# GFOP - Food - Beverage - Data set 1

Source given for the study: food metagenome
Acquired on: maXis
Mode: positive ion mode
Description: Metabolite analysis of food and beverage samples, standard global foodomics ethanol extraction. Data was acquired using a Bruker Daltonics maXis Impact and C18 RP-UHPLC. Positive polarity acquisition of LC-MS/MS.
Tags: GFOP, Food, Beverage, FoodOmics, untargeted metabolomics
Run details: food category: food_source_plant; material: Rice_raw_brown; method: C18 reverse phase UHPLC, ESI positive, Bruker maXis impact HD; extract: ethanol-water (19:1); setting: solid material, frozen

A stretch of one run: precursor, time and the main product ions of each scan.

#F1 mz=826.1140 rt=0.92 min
[644.005=28 624.037=31 623.036=128 622.028=999 540.009=15 205.097=162 203.118=20 203.055=109 189.074=44 188.072=309]

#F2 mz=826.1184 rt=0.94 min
[644.009=32 623.031=124 622.029=999 540.009=21 206.100=20 205.098=134 203.054=88 189.072=21 188.070=233 146.059=22]

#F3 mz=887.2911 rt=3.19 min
[779.217=154 635.173=183 618.166=148 617.163=331 332.077=157 269.086=174 268.081=999 206.046=249 188.034=322 162.055=152]

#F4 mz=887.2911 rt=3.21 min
[635.175=169 617.162=383 430.137=250 332.076=115 269.090=153 268.083=999 206.044=197 188.032=307 162.053=122 124.042=129]

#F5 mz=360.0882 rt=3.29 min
[279.036=144 237.028=166 219.017=117 179.063=56 178.058=638 177.054=999 149.060=172 146.031=320 145.028=766 117.035=68]

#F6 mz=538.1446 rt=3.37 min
[380.099=150 379.100=999 325.061=61 279.042=54 268.082=62 203.049=159 178.059=110 177.055=830 145.029=120 124.041=54]

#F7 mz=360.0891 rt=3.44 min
[333.050=119 237.028=139 219.019=174 201.006=99 189.009=113 178.057=186 177.054=999 149.060=113 145.029=505 117.034=163]

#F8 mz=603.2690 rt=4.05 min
[433.174=62 417.167=39 416.168=218 415.164=999 301.072=71 281.091=98 264.084=67 263.080=723 245.070=251 227.059=60]

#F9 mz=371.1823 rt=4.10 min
[371.183=287 208.067=93 207.065=999 179.071=27 176.042=48 175.039=615 157.041=36 148.047=40 147.043=250 119.050=114]

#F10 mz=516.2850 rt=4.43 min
[516.283=999 513.775=121 513.264=108 177.112=55 177.057=103 133.086=69 124.038=57]

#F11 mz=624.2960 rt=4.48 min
[622.029=999 558.016=35 541.010=12 540.006=104 477.989=44 475.994=22 455.986=18 415.972=15 413.978=14 393.971=21]

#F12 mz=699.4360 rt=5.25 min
[699.443=163 388.210=195 387.206=788 385.195=82 370.202=249 369.195=999 367.179=85 354.232=56 353.235=92 247.088=55]
